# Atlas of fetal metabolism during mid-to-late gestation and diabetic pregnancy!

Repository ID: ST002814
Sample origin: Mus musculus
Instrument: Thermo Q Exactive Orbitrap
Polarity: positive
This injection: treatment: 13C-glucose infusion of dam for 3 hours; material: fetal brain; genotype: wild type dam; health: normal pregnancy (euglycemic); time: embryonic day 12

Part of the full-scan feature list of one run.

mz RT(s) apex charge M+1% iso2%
224.1120 327 9.5e4 - - -
204.0860 327 9.3e4 - - -
312.1639 327 7.1e4 - - -
212.1379 327 3.3e4 - - -
400.1129 327 3.3e4 - - -
218.1129 327 3.0e4 - - -
212.0770 327 2.6e4 - - -
191.1101 327 2.6e4 - - -
500.2946 327 2.6e4 - - -
282.0821 327 2.4e4 - - -
127.0499 327 2.4e4 - - -
238.0736 327 1.9e4 - - -
159.0646 327 1.7e4 - - -
226.1064 327 1.6e4 - - -
189.1479 327 1.4e4 - - -
277.1017 327 1.2e4 - - -
706.5328 327 1.1e4 - - -
356.2164 330 1.6e5 1 18 -
217.0674 330 1.6e5 1 11 12
378.1313 330 1.4e5 1 19 -
212.0837 330 1.4e5 - - -
212.0860 330 1.4e5 - - -
266.0736 330 7.7e4 - - -
155.0098 330 5.3e4 - - -
339.1750 330 4.1e4 - - -
330.1300 330 4.0e4 - - -
188.0911 330 3.9e4 - - -
277.0842 330 3.9e4 - - -
130.0691 330 3.8e4 - - -
182.1018 330 3.3e4 - - -
196.0629 330 2.7e4 - - -
380.1896 330 2.6e4 - - -
373.1701 330 2.4e4 - - -
164.0734 330 2.3e4 - - -
104.0986 330 2.2e4 - - -
177.0863 330 2.0e4 - - -
152.0371 330 1.8e4 - - -
288.2016 330 1.5e4 - - -
227.1016 330 1.3e4 - - -
267.0576 334 2.6e5 1 12 -
194.1017 334 2.0e5 1 9 18
212.0116 334 1.6e5 - - -
212.1048 334 1.4e5 - - -
212.1027 334 8.9e4 - - -
130.1019 334 5.6e4 - - -
244.0790 334 4.7e4 - - -
162.0496 334 4.2e4 - - -
212.0733 334 4.2e4 - - -
212.0517 334 3.9e4 - - -
272.0879 334 3.9e4 - - -
212.1168 334 3.9e4 - - -
245.0758 334 3.8e4 - - -
130.1247 334 3.4e4 - - -
244.1103 334 3.4e4 - - -
166.1069 334 3.3e4 - - -
304.1489 334 2.8e4 - - -
172.0364 334 2.7e4 - - -
104.0422 334 2.7e4 - - -
104.0821 334 2.4e4 - - -
399.3560 334 2.4e4 - - -
171.1371 334 2.4e4 - - -
187.0571 334 2.2e4 - - -
131.0831 334 2.0e4 - - -
422.1816 334 1.8e4 - - -
198.1118 334 1.8e4 - - -
448.0834 334 1.8e4 - - -
100.0758 334 1.6e4 - - -
213.1316 334 1.4e4 - - -
81.0451 334 1.4e4 - - -
341.1726 337 2.0e5 1 14 -
212.0579 337 8.8e4 - - -
269.1345 337 8.0e4 - - -
215.0934 337 7.4e4 - - -
352.1699 337 6.9e4 - - -
84.0812 337 5.8e4 - - -
170.1166 337 5.0e4 - - -
212.1078 337 4.1e4 - - -
255.1190 337 3.7e4 - - -
300.1903 337 3.0e4 - - -
368.2161 337 2.9e4 - - -
252.1177 337 2.4e4 - - -
384.1775 337 2.2e4 - - -
283.0316 337 2.1e4 - - -
154.0493 337 2.0e4 - - -
364.1697 337 1.6e4 - - -
231.1430 337 1.4e4 - - -
118.1212 340 1.7e5 - - -
212.0150 340 9.1e4 - - -
257.0733 340 8.7e4 - - -
216.1222 340 6.9e4 - - -
244.1280 340 6.5e4 - - -
235.0916 340 6.3e4 - - -
281.1345 340 5.5e4 - - -
171.0892 340 4.9e4 - - -
212.0537 340 3.9e4 - - -
273.0472 340 3.8e4 - - -
118.1057 340 3.6e4 - - -
478.1447 340 3.0e4 - - -
103.0503 340 1.8e4 - - -
74.0605 340 1.6e4 - - -
166.0717 343 1.1e5 - - -
185.1642 343 8.7e4 - - -
130.0829 343 4.8e4 - - -
359.1543 343 3.8e4 - - -
208.0808 343 3.5e4 - - -
267.1188 346 1.6e5 1 20 -
203.1383 346 1.4e5 - - -
786.1613 346 6.0e4 - - -
245.1485 346 5.8e4 - - -
350.1541 346 4.1e4 - - -
381.1782 346 3.0e4 - - -
192.1224 346 2.8e4 - - -
160.0339 350 9.7e4 - - -
174.0381 350 6.6e4 - - -
337.1588 350 3.4e4 - - -
248.1230 353 2.2e5 - - -
115.0503 353 2.0e5 - - -
354.2007 353 1.7e5 - - -
154.0260 353 8.3e4 - - -
211.1046 353 5.4e4 - - -
256.0474 353 5.3e4 - - -
231.1714 353 4.2e4 - - -
195.0873 353 4.2e4 - - -
191.1293 353 4.2e4 - - -
196.0797 353 2.9e4 - - -
428.2050 353 2.6e4 - - -
97.9915 353 2.5e4 - - -
250.0499 356 1.8e5 - - -
387.1413 356 1.4e5 - - -
286.1747 356 1.2e5 - - -
212.1774 356 1.1e5 - - -
149.0228 356 1.1e5 - - -
309.1462 356 1.0e5 - - -
219.1330 356 9.6e4 - - -
253.1149 356 9.0e4 - - -
176.0911 356 6.9e4 - - -
409.1228 356 5.8e4 - - -
203.1019 356 4.9e4 - - -
90.0553 356 4.7e4 - - -
168.0683 356 3.7e4 - - -
190.0492 356 3.0e4 - - -
368.1647 356 2.8e4 - - -
397.3407 356 2.7e4 - - -
71.0731 356 2.0e4 - - -
117.0397 359 1.5e5 - - -
279.0998 359 1.4e5 - - -
254.1225 359 1.1e5 - - -
371.1110 359 9.1e4 - - -
350.1002 359 7.8e4 - - -
157.0967 359 7.6e4 - - -
498.2784 359 7.4e4 - - -
297.1434 359 6.7e4 - - -
204.0624 359 6.2e4 - - -
147.0436 359 6.2e4 - - -
229.1538 359 6.1e4 - - -
119.0489 359 5.7e4 - - -
123.0440 359 5.5e4 - - -
343.2324 359 5.3e4 - - -
136.0212 359 5.1e4 - - -
393.1670 359 3.8e4 - - -
294.0603 359 3.3e4 - - -
416.0260 359 2.4e4 - - -
70.0596 359 2.2e4 - - -
117.0591 362 1.4e5 - - -
225.0863 362 7.8e4 - - -
226.0442 362 6.5e4 - - -
284.0976 362 5.9e4 - - -
158.0921 362 5.8e4 - - -
313.1506 362 4.9e4 - - -
245.1235 362 4.3e4 - - -
428.2367 362 2.2e4 - - -
161.0915 365 2.5e5 - - -
281.1152 365 6.5e4 - - -
219.1737 365 4.4e4 - - -
188.0345 369 2.2e5 - - -
160.1227 369 1.1e5 - - -
116.0969 369 9.1e4 - - -
117.0772 369 6.7e4 - - -
123.0402 369 6.5e4 - - -
571.2018 369 3.6e4 - - -
247.1279 372 9.6e4 - - -
201.1227 372 5.9e4 - - -
364.1155 372 5.0e4 - - -
160.1602 374 1.3e5 - - -
160.1200 374 1.2e5 - - -
152.0469 374 1.1e5 - - -
139.0175 374 7.0e4 - - -
154.0439 374 4.7e4 - - -
130.1587 374 4.5e4 - - -
85.0275 374 3.1e4 - - -
163.1369 378 1.9e5 - - -
213.0629 378 9.6e4 - - -
122.0957 378 7.5e4 - - -
166.1433 378 7.1e4 - - -
178.1067 378 5.7e4 - - -
102.0915 378 5.0e4 - - -
165.1128 378 4.3e4 - - -
100.1117 378 3.9e4 - - -
161.1299 381 2.0e5 - - -
160.1048 381 1.4e5 - - -
160.1418 381 1.3e5 - - -
181.0077 381 9.9e4 - - -
330.1681 381 3.7e4 - - -
199.0360 384 1.7e5 - - -
596.2140 384 1.2e5 - - -
269.0385 384 1.2e5 - - -
194.1170 384 1.1e5 - - -
163.0912 384 1.1e5 - - -
144.1014 384 8.1e4 - - -
160.1610 384 7.8e4 - - -
183.0427 384 7.2e4 - - -
230.0416 384 6.4e4 - - -
213.0151 384 5.8e4 - - -
162.1282 387 1.6e5 - - -
262.1277 387 8.8e4 - - -
236.1491 387 6.8e4 - - -
224.0521 387 6.3e4 - - -
334.1384 387 6.2e4 - - -
164.0661 387 4.8e4 - - -
112.0756 387 4.3e4 - - -
104.0422 387 4.3e4 - - -
104.0587 387 3.1e4 - - -
204.0772 391 2.3e5 1 24 -
260.0731 391 1.7e5 - - -
212.0617 391 1.2e5 - - -
259.0916 391 1.1e5 - - -
228.0527 391 7.6e4 - - -
342.2008 391 7.5e4 - - -
235.0916 391 7.3e4 - - -
313.1743 391 5.0e4 - - -
155.1063 391 2.4e4 - - -
141.1131 391 2.4e4 - - -
220.0808 394 2.4e5 - - -
713.0643 394 2.3e5 - - -
180.0861 394 2.1e5 - - -
711.0673 394 2.0e5 - - -
168.0761 394 2.0e5 - - -
203.0520 394 1.5e5 - - -
238.0913 394 1.4e5 - - -
256.1646 394 1.1e5 - - -
344.0877 394 1.0e5 - - -
198.0967 394 8.3e4 - - -
192.0496 394 6.2e4 - - -
330.1283 394 5.2e4 - - -
341.1539 394 4.6e4 - - -
195.0872 394 4.6e4 - - -
158.0808 394 4.3e4 - - -
289.0479 394 3.3e4 - - -
292.0345 394 2.8e4 - - -
142.0859 394 2.8e4 - - -
351.1570 394 2.7e4 - - -
218.1015 394 2.4e4 - - -
272.1329 394 2.3e4 - - -
654.3284 394 2.1e4 - - -
365.2053 394 1.9e4 - - -
332.0738 397 5.8e4 - - -
144.0651 397 4.8e4 - - -
248.1119 397 4.8e4 - - -
100.0758 397 4.1e4 - - -
212.1385 397 3.8e4 - - -
200.1124 397 3.4e4 - - -
225.0710 397 3.2e4 - - -
228.1223 397 3.2e4 - - -
190.0816 397 3.2e4 - - -
401.1753 397 3.1e4 - - -
248.1690 397 2.8e4 - - -
179.0632 397 2.2e4 - - -
224.1849 397 2.0e4 - - -
192.0860 397 1.9e4 - - -
182.0325 397 1.9e4 - - -
198.1118 397 1.5e4 - - -
204.0973 400 1.3e5 - - -
266.0295 400 1.0e5 - - -
252.1068 400 8.3e4 - - -
299.3043 400 7.4e4 - - -
574.0925 400 5.2e4 - - -
178.0705 400 4.8e4 - - -
256.2625 400 4.7e4 - - -
288.0113 400 4.0e4 - - -
281.2658 400 3.7e4 - - -
277.0882 400 3.3e4 - - -
292.1015 400 3.2e4 - - -
360.1389 400 3.2e4 - - -
212.1139 400 3.1e4 - - -
235.1168 400 3.0e4 - - -
286.1133 400 2.9e4 - - -
241.1284 400 2.8e4 - - -
487.2116 400 2.6e4 - - -
261.0747 400 2.6e4 - - -
255.1168 400 2.6e4 - - -
237.1952 400 2.6e4 - - -
297.2890 400 2.4e4 - - -
477.1163 400 2.4e4 - - -
149.1281 400 2.3e4 - - -
243.1367 400 2.1e4 - - -
226.0370 400 1.5e4 - - -
212.0119 403 2.5e5 - - -
219.0968 403 2.0e5 1 23 18
212.1786 403 1.4e5 - - -
212.1028 403 1.2e5 - - -
384.1485 403 9.8e4 - - -
212.1079 403 6.1e4 - - -
212.0733 403 5.7e4 - - -
282.1173 403 5.6e4 - - -
274.0905 403 4.7e4 - - -
440.2041 403 4.6e4 - - -
260.1708 403 3.6e4 - - -
382.1988 403 3.6e4 - - -
296.2573 403 2.9e4 - - -
401.3354 403 2.9e4 - - -
246.1328 403 2.7e4 - - -
298.2727 403 2.6e4 - - -
118.0520 403 2.6e4 - - -
253.1103 403 2.5e4 - - -
265.0843 403 2.1e4 - - -
499.0983 403 2.1e4 - - -
254.1136 403 1.6e4 - - -
262.1427 403 1.6e4 - - -
406.1303 407 2.1e5 1 18 -
216.0471 407 1.7e5 - - -
120.1014 407 1.5e5 - - -
194.0654 407 1.5e5 - - -
164.0289 407 1.4e5 - - -
358.1957 407 1.3e5 1 18 -
213.0936 407 1.2e5 - - -
205.1177 407 9.6e4 - - -
133.0604 407 9.1e4 - - -
363.1052 407 9.0e4 - - -
503.2064 407 8.5e4 - - -
176.1276 407 6.8e4 - - -
310.1119 407 6.3e4 - - -
120.0567 407 5.7e4 - - -
313.1231 407 5.4e4 - - -
535.2048 407 5.3e4 1 31 -
314.0834 407 5.1e4 - - -
385.0870 407 5.0e4 - - -
245.1122 407 4.9e4 - - -
209.0682 407 4.5e4 - - -
265.1020 407 4.4e4 - - -
211.0877 407 3.9e4 - - -
732.5499 407 3.6e4 - - -
423.1813 407 3.6e4 - - -
239.1227 407 3.4e4 - - -
411.1592 407 2.9e4 - - -
155.0422 407 2.8e4 - - -
196.0799 407 2.7e4 - - -
346.1228 407 2.5e4 - - -
193.1329 407 2.4e4 - - -
186.1231 407 2.4e4 - - -
221.0414 407 2.1e4 - - -
359.1828 407 1.9e4 - - -
429.1573 407 1.9e4 - - -
232.0421 407 1.5e4 - - -
290.2678 407 1.5e4 - - -
212.1268 410 2.2e5 - - -
176.0912 410 1.8e5 - - -
212.0859 410 1.8e5 - - -
312.1152 410 1.0e5 - - -
231.0967 410 9.0e4 - - -
198.0424 410 8.5e4 - - -
233.0622 410 7.0e4 - - -
212.1353 410 5.5e4 - - -
235.0795 410 5.3e4 - - -
189.0863 410 4.5e4 - - -
212.0499 410 4.5e4 - - -
236.0723 410 4.5e4 - - -
181.0327 410 4.2e4 - - -
422.1044 410 3.5e4 - - -
84.0448 410 3.5e4 - - -
136.0615 410 3.2e4 - - -
441.1529 410 3.2e4 - - -
174.0756 410 3.0e4 - - -
187.1070 410 2.8e4 - - -
234.0963 410 2.6e4 - - -
191.1101 410 2.3e4 - - -
216.0858 410 2.2e4 - - -
373.2064 410 2.2e4 - - -
502.2735 410 2.0e4 - - -
304.1489 410 2.0e4 - - -
487.2773 410 1.8e4 - - -
346.1052 410 1.7e4 - - -
120.0509 413 2.4e5 - - -
212.0592 413 1.8e5 - - -
219.0467 413 1.7e5 - - -
120.0690 413 1.6e5 - - -
212.1751 413 1.4e5 - - -
121.0625 413 1.1e5 - - -
120.0712 413 7.9e4 - - -
161.0916 413 7.0e4 - - -
279.0465 413 6.8e4 - - -
146.1647 413 5.9e4 - - -
120.0583 413 5.3e4 - - -
148.0600 413 4.9e4 - - -
212.0778 413 4.1e4 - - -
266.1222 413 4.0e4 - - -
218.1492 413 3.6e4 - - -
168.0683 413 2.8e4 - - -
135.0663 413 2.3e4 - - -
184.0364 413 2.2e4 - - -
208.0632 413 2.1e4 - - -
